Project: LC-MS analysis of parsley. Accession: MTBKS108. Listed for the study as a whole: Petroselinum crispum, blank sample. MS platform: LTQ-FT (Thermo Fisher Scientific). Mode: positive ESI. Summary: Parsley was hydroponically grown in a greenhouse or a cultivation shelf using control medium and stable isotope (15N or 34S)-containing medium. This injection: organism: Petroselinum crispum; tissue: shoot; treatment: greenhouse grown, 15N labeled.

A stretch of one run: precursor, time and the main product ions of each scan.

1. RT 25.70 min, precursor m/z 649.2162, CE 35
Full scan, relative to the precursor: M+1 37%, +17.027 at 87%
259.128; 0.501
260.786; 0.386
287.027; 0.414
306.989; 0.929
325.312; 0.623
353.285; 0.372
365.283; 0.508
385.889; 0.447
418.321; 0.372
445.107; 0.594
456.990; 1.000
458.665; 0.580
471.155; 0.476
475.229; 0.498
535.184; 0.345
551.296; 0.411
612.816; 0.585
630.991; 0.568

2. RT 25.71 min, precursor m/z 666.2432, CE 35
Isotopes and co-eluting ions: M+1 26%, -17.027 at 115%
284.891; 0.141
364.709; 0.043
457.366; 0.047
458.822; 0.146
461.112; 0.052
497.450; 0.043
516.259; 0.082
536.384; 0.047
568.220; 0.052
599.582; 0.113
622.549; 0.081
629.963; 0.093
631.114; 0.122
648.139; 0.388
648.900; 1.000

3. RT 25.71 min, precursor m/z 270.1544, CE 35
145.158; 0.078
151.991; 0.177
153.000; 0.608
158.152; 0.065
163.043; 0.046
171.856; 0.049
182.226; 0.049
203.162; 0.048
207.022; 0.053
212.938; 0.046
224.114; 0.118
225.071; 0.091
226.171; 0.061
228.236; 0.144
229.051; 0.235
243.059; 0.046
253.105; 1.000
260.713; 0.144

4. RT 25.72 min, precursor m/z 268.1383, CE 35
89.017; 0.172
135.940; 0.139
150.099; 0.098
151.056; 0.082
164.116; 0.041
170.051; 0.042
181.967; 0.129
190.214; 0.058
196.016; 0.062
197.061; 0.113
212.167; 0.055
222.261; 0.110
224.179; 0.049
232.884; 0.667
250.070; 0.605
250.931; 1.000

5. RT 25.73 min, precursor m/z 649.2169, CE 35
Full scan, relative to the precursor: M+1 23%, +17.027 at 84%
230.873; 0.301
255.196; 0.175
307.051; 0.190
364.757; 0.258
367.143; 0.292
397.051; 0.239
446.926; 0.212
457.084; 0.362
458.727; 0.383
475.020; 0.227
487.018; 0.336
500.986; 0.214
515.229; 0.295
516.035; 0.558
516.921; 0.332
603.063; 0.239
629.929; 0.499
630.802; 1.000

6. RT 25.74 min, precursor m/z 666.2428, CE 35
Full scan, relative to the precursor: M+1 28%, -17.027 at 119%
285.048; 0.092
364.661; 0.077
458.730; 0.129
516.450; 0.117
648.171; 0.563
648.890; 1.000

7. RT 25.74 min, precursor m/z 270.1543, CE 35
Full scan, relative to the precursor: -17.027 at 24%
151.143; 0.080
152.042; 0.165
153.039; 0.371
157.997; 0.042
224.179; 0.042
225.133; 0.073
228.872; 0.085
242.153; 0.061
252.273; 0.453
252.999; 1.000
260.961; 0.102

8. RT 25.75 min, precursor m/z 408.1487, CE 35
211.067; 1.000
228.765; 0.062
372.099; 0.074
390.098; 0.050
399.329; 0.064

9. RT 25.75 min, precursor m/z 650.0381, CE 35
313.225; 0.127
345.188; 0.204
369.446; 0.180
370.959; 0.287
388.659; 0.406
404.316; 0.195
442.786; 0.184
469.004; 0.138
482.925; 0.161
487.227; 0.445
517.144; 0.322
529.962; 0.564
555.367; 0.363
581.882; 0.364
604.198; 0.329
631.195; 1.000
632.028; 0.195

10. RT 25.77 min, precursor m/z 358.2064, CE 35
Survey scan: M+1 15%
150.971; 1.000
312.898; 0.145
340.286; 0.042

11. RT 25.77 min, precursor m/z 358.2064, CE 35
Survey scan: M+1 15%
151.011; 0.992
152.031; 0.637
197.125; 1.000
313.102; 0.087
313.986; 0.184
341.323; 0.199

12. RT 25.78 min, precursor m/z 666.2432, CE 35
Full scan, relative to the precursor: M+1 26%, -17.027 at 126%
212.037; 0.068
242.902; 0.060
323.179; 0.042
325.281; 0.063
327.890; 0.073
365.209; 0.079
385.364; 0.131
452.168; 0.045
475.297; 0.087
497.166; 0.080
537.760; 0.114
575.027; 0.060
576.736; 0.068
606.448; 0.141
632.064; 0.070
649.185; 1.000
649.978; 0.305

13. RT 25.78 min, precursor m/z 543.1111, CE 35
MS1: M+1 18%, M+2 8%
233.084; 0.049
310.319; 0.040
311.140; 0.097
321.041; 0.045
337.027; 0.279
338.159; 0.477
339.032; 1.000
413.196; 0.142
414.248; 0.440
415.157; 0.766
526.144; 0.052
527.221; 0.154

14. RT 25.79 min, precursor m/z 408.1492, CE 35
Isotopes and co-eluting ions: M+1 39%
211.115; 1.000
364.140; 0.059
372.190; 0.042
389.143; 0.070
390.151; 0.105

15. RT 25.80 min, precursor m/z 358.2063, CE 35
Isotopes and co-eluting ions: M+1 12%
151.005; 1.000
312.980; 0.155
340.292; 0.043

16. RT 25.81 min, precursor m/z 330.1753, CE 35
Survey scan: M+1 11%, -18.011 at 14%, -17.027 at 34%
151.100; 0.242
312.040; 0.160
312.833; 1.000

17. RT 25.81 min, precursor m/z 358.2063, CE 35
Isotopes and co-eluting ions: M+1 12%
133.122; 0.045
150.984; 1.000
152.006; 0.758
197.095; 0.605
312.815; 0.058
313.892; 0.251
341.340; 0.145

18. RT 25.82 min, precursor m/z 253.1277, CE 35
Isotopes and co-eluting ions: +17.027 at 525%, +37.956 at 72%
123.051; 0.099
127.057; 0.158
131.033; 0.173
146.944; 0.054
149.032; 0.092
151.003; 0.127
162.978; 0.428
188.957; 0.136
195.011; 0.061
199.055; 0.102
204.903; 0.045
207.032; 0.810
209.127; 0.070
211.936; 0.048
217.116; 0.139
223.124; 0.123
225.094; 0.201
234.985; 1.000

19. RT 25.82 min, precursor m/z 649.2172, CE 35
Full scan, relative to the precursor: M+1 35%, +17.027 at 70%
398.343; 0.234
400.193; 0.184
419.169; 0.758
436.126; 0.070
452.459; 0.184
459.829; 0.300
470.145; 0.096
501.431; 0.079
545.890; 0.297
590.145; 0.139
632.078; 1.000

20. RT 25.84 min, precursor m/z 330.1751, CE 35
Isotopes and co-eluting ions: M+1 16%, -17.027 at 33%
151.071; 0.215
284.036; 0.041
295.038; 0.081
312.335; 0.556
312.974; 1.000

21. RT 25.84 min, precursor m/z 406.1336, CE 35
181.072; 0.245
226.924; 1.000
243.089; 0.044
244.034; 0.209
274.159; 0.054
360.311; 0.064
361.070; 0.051
362.228; 0.049
387.652; 0.125
396.755; 0.052

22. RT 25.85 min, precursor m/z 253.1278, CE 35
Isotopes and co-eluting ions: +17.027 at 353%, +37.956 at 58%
109.043; 0.058
123.025; 0.071
127.094; 0.110
131.035; 0.184
147.062; 0.085
149.005; 0.095
150.954; 0.099
162.980; 0.245
165.024; 0.069
179.210; 0.103
195.072; 0.052
207.021; 0.718
208.072; 0.068
209.030; 0.054
217.049; 0.232
225.215; 0.150
235.010; 1.000
244.065; 0.089

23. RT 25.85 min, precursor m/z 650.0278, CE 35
252.979; 0.520
308.201; 0.584
370.110; 0.320
372.367; 0.435
386.055; 0.399
400.966; 0.540
425.143; 0.395
425.988; 0.436
481.464; 0.612
487.441; 1.000
499.243; 0.275
500.153; 0.496
503.319; 0.521
529.166; 0.303
532.057; 0.589
596.521; 0.541
614.304; 0.369
630.586; 0.318

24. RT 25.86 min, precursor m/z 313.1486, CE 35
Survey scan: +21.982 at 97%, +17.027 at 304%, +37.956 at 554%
130.977; 0.071
151.041; 0.247
165.032; 0.180
183.098; 0.149
215.182; 0.044
249.240; 0.073
267.062; 0.070
271.879; 0.047
277.194; 0.190
295.120; 1.000
295.946; 0.071
304.164; 0.162

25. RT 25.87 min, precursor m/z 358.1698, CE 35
151.077; 1.000
313.050; 0.115

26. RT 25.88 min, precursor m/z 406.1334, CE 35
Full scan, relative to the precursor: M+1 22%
179.988; 0.075
181.046; 0.170
226.991; 1.000
273.031; 0.057
360.016; 0.106
387.028; 0.048
388.094; 0.074
396.740; 0.117

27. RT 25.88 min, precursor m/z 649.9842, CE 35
311.308; 0.190
326.972; 0.203
345.046; 0.178
365.153; 0.380
371.223; 0.439
404.057; 0.229
423.508; 0.215
478.103; 0.674
485.477; 0.178
487.022; 0.763
488.073; 0.409
501.655; 0.226
517.229; 0.601
535.030; 0.235
545.540; 0.250
605.204; 0.648
631.358; 0.745
632.248; 1.000

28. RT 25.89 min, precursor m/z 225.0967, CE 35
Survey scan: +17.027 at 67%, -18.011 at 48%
104.874; 0.079
146.965; 0.080
165.009; 0.112
179.016; 0.250
181.000; 0.131
183.848; 0.087
189.044; 0.086
195.118; 0.052
197.081; 0.178
204.097; 0.041
207.113; 1.000
208.102; 0.102
209.108; 0.151

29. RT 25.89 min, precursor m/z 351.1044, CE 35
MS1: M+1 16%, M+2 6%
153.047; 0.295
172.824; 0.278
190.226; 0.588
191.041; 0.591
210.140; 0.308
220.254; 0.246
226.143; 0.187
254.116; 0.735
292.153; 0.255
306.021; 0.952
307.166; 0.196
308.203; 0.372
315.976; 0.215
319.846; 0.472
327.092; 0.499
334.188; 1.000
337.201; 0.551
338.359; 0.185

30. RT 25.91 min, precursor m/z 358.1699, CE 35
150.985; 1.000
312.931; 0.128

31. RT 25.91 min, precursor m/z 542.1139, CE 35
232.015; 0.051
233.069; 0.045
307.993; 0.085
309.068; 0.065
335.962; 0.833
337.008; 0.538
411.990; 1.000
413.111; 0.218
524.194; 0.157

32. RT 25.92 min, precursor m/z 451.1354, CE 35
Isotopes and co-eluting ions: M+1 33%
138.921; 0.067
156.908; 1.000

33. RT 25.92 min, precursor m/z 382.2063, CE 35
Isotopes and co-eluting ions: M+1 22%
131.015; 0.110
133.084; 0.834
160.941; 0.117
175.162; 0.120
185.010; 0.358
189.167; 0.125
203.059; 0.114
220.762; 0.179
253.101; 0.243
292.037; 0.095
293.290; 0.149
294.238; 0.132
334.851; 0.201
336.991; 0.240
339.243; 0.117
355.005; 0.164
365.112; 1.000
377.040; 0.109

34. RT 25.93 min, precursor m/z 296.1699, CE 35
132.913; 0.064
134.007; 0.048
165.054; 0.131
166.120; 0.147
210.127; 0.056
237.098; 0.095
250.096; 0.095
251.199; 0.437
259.821; 0.056
261.171; 0.056
266.042; 0.052
268.307; 0.070
277.087; 0.053
278.240; 1.000
279.273; 0.228
280.034; 0.056
287.007; 0.072

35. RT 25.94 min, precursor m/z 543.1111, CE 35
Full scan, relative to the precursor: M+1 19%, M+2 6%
233.054; 0.059
309.045; 0.089
310.014; 0.062
319.000; 0.042
336.959; 1.000
337.981; 0.655
413.056; 0.854
414.046; 0.557
525.123; 0.104
526.163; 0.108

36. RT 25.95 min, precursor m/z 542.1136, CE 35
233.081; 0.055
308.026; 0.111
309.115; 0.045
335.969; 0.889
336.977; 0.627
411.987; 1.000
413.107; 0.223
524.147; 0.188

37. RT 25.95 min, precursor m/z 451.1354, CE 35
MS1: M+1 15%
139.007; 0.068
156.917; 1.000

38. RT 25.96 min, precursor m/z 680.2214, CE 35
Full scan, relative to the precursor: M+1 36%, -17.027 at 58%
254.866; 0.224
280.889; 0.385
299.001; 0.501
306.946; 0.500
340.910; 0.228
364.898; 0.818
453.091; 0.312
454.812; 0.145
471.047; 0.192
472.734; 0.476
496.733; 0.179
512.293; 0.133
530.372; 0.129
642.482; 0.209
644.219; 0.165
645.195; 0.410
661.547; 0.422
662.512; 1.000

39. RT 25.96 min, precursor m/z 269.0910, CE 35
150.931; 1.000
251.034; 0.041

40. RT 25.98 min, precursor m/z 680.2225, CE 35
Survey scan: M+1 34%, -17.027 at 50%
254.956; 0.500
280.863; 0.168
298.891; 0.846
305.242; 0.100
322.873; 0.219
364.380; 0.473
365.014; 1.000
454.857; 0.182
471.008; 0.176
472.860; 0.271
488.895; 0.140
496.387; 0.159
499.601; 0.097
513.046; 0.130
644.298; 0.124
645.239; 0.180
661.718; 0.402
662.521; 0.969

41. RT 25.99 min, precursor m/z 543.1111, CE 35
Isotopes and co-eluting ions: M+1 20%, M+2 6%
233.070; 0.081
308.998; 0.098
310.092; 0.078
319.135; 0.044
337.016; 1.000
338.034; 0.638
412.979; 0.826
414.088; 0.608
525.115; 0.072
526.203; 0.144

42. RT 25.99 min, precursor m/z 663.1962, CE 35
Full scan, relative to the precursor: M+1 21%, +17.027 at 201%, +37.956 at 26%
299.334; 0.378
393.078; 0.363
397.119; 0.677
411.132; 0.606
413.169; 0.527
425.153; 0.535
435.432; 0.343
480.926; 0.505
483.288; 0.390
501.179; 0.474
523.303; 0.561
530.392; 0.499
531.181; 0.379
532.946; 0.655
565.384; 0.337
569.206; 0.390
619.309; 1.000
645.070; 0.696

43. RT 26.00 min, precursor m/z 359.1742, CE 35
150.999; 0.970
152.080; 0.606
197.000; 1.000
313.124; 0.081
314.016; 0.205
340.399; 0.383

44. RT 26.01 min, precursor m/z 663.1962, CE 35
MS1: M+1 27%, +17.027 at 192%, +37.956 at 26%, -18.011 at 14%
273.186; 0.200
299.048; 0.179
311.168; 0.339
311.851; 0.180
399.240; 0.418
413.274; 0.240
439.138; 0.263
443.037; 0.516
449.204; 0.219
497.240; 0.857
559.091; 0.632
573.233; 0.299
601.254; 1.000
609.555; 0.471
645.026; 0.576
646.035; 0.353

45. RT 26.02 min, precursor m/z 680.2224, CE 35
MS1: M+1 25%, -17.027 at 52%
269.336; 0.117
298.790; 1.000
299.843; 0.204
306.890; 0.310
326.036; 0.134
340.872; 0.120
364.753; 0.664
454.703; 0.150
472.085; 0.163
472.956; 0.128
473.908; 0.182
488.934; 0.153
496.417; 0.117
498.085; 0.138
513.711; 0.154
519.308; 0.117
662.786; 0.527
663.628; 0.631

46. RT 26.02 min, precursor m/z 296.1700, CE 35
207.059; 0.089
221.153; 0.214
239.227; 0.127
279.146; 1.000

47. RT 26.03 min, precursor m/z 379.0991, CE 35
149.132; 0.166
180.960; 0.191
209.077; 0.204
217.169; 0.174
231.049; 0.398
245.061; 0.107
247.143; 0.110
252.972; 0.237
287.060; 0.161
289.233; 0.200
298.332; 0.119
315.156; 0.110
319.134; 0.107
320.244; 0.133
333.135; 0.296
335.073; 0.159
361.075; 1.000
369.801; 0.107

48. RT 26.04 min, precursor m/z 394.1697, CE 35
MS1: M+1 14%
137.005; 0.073
179.023; 0.154
180.794; 0.151
196.853; 1.000
232.050; 0.058
323.214; 0.048
341.093; 0.087
348.023; 0.092
350.190; 0.057
352.122; 0.083
364.088; 0.307
375.169; 0.058
377.048; 0.077

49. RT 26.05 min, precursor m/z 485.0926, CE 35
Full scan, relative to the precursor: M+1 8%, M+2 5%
337.103; 0.041
355.129; 1.000
467.154; 0.086

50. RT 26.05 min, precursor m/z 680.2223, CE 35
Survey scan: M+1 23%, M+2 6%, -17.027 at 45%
256.176; 0.156
280.952; 0.310
281.818; 0.188
298.717; 0.378
306.189; 0.248
306.817; 0.147
307.828; 0.140
322.984; 0.258
323.890; 0.248
364.805; 0.561
365.926; 0.774
377.942; 0.151
472.487; 0.163
497.162; 0.172
531.949; 0.206
645.733; 0.220
662.789; 1.000
663.673; 0.499

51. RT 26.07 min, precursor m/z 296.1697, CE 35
205.009; 0.119
206.087; 0.113
221.150; 0.066
223.098; 0.115
224.052; 0.195
277.210; 0.293
278.200; 1.000
279.242; 0.198

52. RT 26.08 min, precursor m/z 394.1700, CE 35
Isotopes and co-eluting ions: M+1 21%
137.054; 0.238
146.936; 0.076
178.994; 0.217
181.118; 0.105
196.998; 1.000
244.827; 0.092
301.356; 0.088
305.202; 0.113
340.328; 0.144
341.120; 0.106
349.349; 0.084
352.299; 0.087
357.141; 0.084
358.238; 0.667
358.945; 0.151
364.095; 0.160
376.184; 0.206
377.112; 0.072

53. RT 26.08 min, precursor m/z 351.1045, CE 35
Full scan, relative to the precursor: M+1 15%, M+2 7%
129.049; 0.104
189.065; 0.174
221.030; 0.344
227.155; 0.161
235.077; 0.082
247.108; 0.119
251.887; 0.275
275.233; 0.100
283.325; 0.141
284.799; 0.121
305.097; 0.673
307.163; 0.129
308.056; 0.110
319.102; 0.178
322.960; 0.246
332.310; 0.114
333.059; 1.000
342.238; 0.124

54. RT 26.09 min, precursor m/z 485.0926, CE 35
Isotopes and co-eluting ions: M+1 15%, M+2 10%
355.040; 1.000
467.157; 0.064

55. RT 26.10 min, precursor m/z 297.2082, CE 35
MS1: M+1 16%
207.053; 0.074
221.111; 0.196
239.151; 0.107
279.110; 1.000

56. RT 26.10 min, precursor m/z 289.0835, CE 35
156.887; 1.000
271.137; 0.100

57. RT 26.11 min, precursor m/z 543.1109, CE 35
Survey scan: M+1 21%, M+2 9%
233.121; 0.061
309.106; 0.087
319.102; 0.051
336.919; 1.000
412.157; 0.128
413.070; 0.691
525.143; 0.091

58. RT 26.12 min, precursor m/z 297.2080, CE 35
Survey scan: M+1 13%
207.107; 0.066
221.132; 0.216
239.232; 0.111
279.220; 1.000

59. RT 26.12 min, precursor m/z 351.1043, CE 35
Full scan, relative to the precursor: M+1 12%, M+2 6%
126.939; 0.048
142.896; 0.065
189.127; 0.092
195.099; 0.068
219.218; 0.046
221.252; 0.222
229.085; 0.169
245.074; 0.132
255.290; 0.054
265.060; 0.070
268.112; 0.191
277.266; 0.051
305.244; 0.156
309.201; 0.158
314.680; 0.241
323.178; 0.122
332.950; 1.000
341.397; 0.082

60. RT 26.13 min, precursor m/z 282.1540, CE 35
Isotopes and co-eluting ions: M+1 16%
162.809; 0.089
228.286; 0.125
229.029; 1.000
236.085; 0.042
240.250; 0.069
246.752; 0.322
254.216; 0.059
264.257; 0.103
265.130; 0.043

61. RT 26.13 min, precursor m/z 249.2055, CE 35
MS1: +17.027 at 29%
100.889; 0.078
115.095; 0.227
116.932; 0.129
151.027; 0.077
158.998; 0.044
172.942; 1.000
175.003; 0.091
189.036; 0.074
191.076; 0.047
193.085; 0.108
202.988; 0.140
221.253; 0.089
231.096; 0.727
234.238; 0.044
239.944; 0.080

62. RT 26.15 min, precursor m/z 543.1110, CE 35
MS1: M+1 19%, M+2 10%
233.143; 0.060
309.080; 0.120
319.057; 0.055
336.311; 0.152
337.038; 1.000
412.309; 0.176
413.113; 0.720
525.129; 0.120

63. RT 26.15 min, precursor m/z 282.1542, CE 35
84.991; 0.061
162.875; 0.079
200.055; 0.045
228.863; 1.000
246.170; 0.063
246.839; 0.243
263.997; 0.093

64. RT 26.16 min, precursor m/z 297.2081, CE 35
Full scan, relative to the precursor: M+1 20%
208.201; 0.053
221.132; 0.110
222.225; 0.178
239.101; 0.056
240.118; 0.097
279.283; 0.368
280.211; 1.000

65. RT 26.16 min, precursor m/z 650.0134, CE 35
229.116; 0.233
354.174; 0.345
371.125; 0.704
393.784; 0.342
398.125; 0.176
415.112; 0.206
460.218; 0.189
464.243; 0.342
488.309; 0.645
516.267; 0.299
517.015; 0.569
555.092; 0.289
556.812; 0.178
573.308; 0.509
595.937; 0.203
613.054; 0.514
631.189; 1.000
632.451; 0.298

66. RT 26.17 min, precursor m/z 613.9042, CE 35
205.101; 0.139
213.041; 0.124
267.732; 0.209
301.198; 0.220
363.039; 0.308
369.996; 0.226
409.287; 0.132
422.009; 0.125
451.142; 1.000
466.296; 0.325
475.394; 0.171
479.286; 0.230
491.096; 0.225
495.462; 0.184
523.388; 0.217
578.257; 0.195
594.939; 0.845
596.004; 0.164

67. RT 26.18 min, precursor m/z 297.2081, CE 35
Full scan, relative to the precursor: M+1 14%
208.109; 0.055
221.168; 0.087
222.136; 0.175
240.181; 0.093
279.349; 0.231
280.185; 1.000

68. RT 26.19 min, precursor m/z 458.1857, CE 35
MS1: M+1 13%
162.978; 0.164
302.736; 0.076
320.262; 0.173
321.001; 0.860
326.116; 0.045
328.190; 0.051
338.869; 1.000
404.928; 0.052
422.973; 0.057
440.116; 0.084
440.858; 0.143

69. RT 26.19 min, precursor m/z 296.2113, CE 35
207.159; 0.066
220.113; 0.096
221.151; 0.187
238.182; 0.095
239.212; 0.044
278.217; 1.000
279.208; 0.384

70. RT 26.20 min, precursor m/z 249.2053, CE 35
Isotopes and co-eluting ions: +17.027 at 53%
101.061; 0.067
114.882; 0.415
116.943; 0.121
132.883; 0.055
151.069; 0.084
172.991; 1.000
174.843; 0.063
189.064; 0.066
192.988; 0.070
202.962; 0.245
204.980; 0.049
207.006; 0.076
221.055; 0.079
231.011; 0.539

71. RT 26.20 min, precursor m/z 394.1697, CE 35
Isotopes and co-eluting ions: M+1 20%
186.874; 0.074
197.019; 0.397
198.015; 0.400
233.022; 0.163
247.208; 0.112
249.284; 0.104
261.140; 0.089
265.179; 0.068
275.308; 0.089
303.249; 0.133
319.159; 0.090
348.956; 0.110
352.660; 0.069
359.131; 0.416
359.874; 0.249
365.069; 0.105
377.117; 1.000
379.190; 0.074

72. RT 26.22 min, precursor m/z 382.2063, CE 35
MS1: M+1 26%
132.966; 0.072
137.095; 0.288
148.996; 0.111
166.964; 0.904
169.006; 0.097
184.965; 0.097
202.058; 0.111
261.152; 0.160
275.008; 0.082
291.257; 0.135
292.722; 1.000
317.109; 0.081
320.172; 0.079
328.807; 0.233
353.417; 0.091
364.014; 0.288
369.864; 0.077
372.720; 0.124

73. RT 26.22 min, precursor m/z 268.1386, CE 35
88.999; 0.200
136.038; 0.074
151.095; 0.050
195.930; 0.054
196.838; 0.099
227.106; 0.043
232.131; 0.161
232.982; 0.374
250.099; 0.464
250.866; 1.000

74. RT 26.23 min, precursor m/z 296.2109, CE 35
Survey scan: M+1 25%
207.080; 0.050
220.093; 0.102
221.178; 0.160
238.152; 0.107
239.168; 0.044
278.136; 1.000
279.198; 0.411
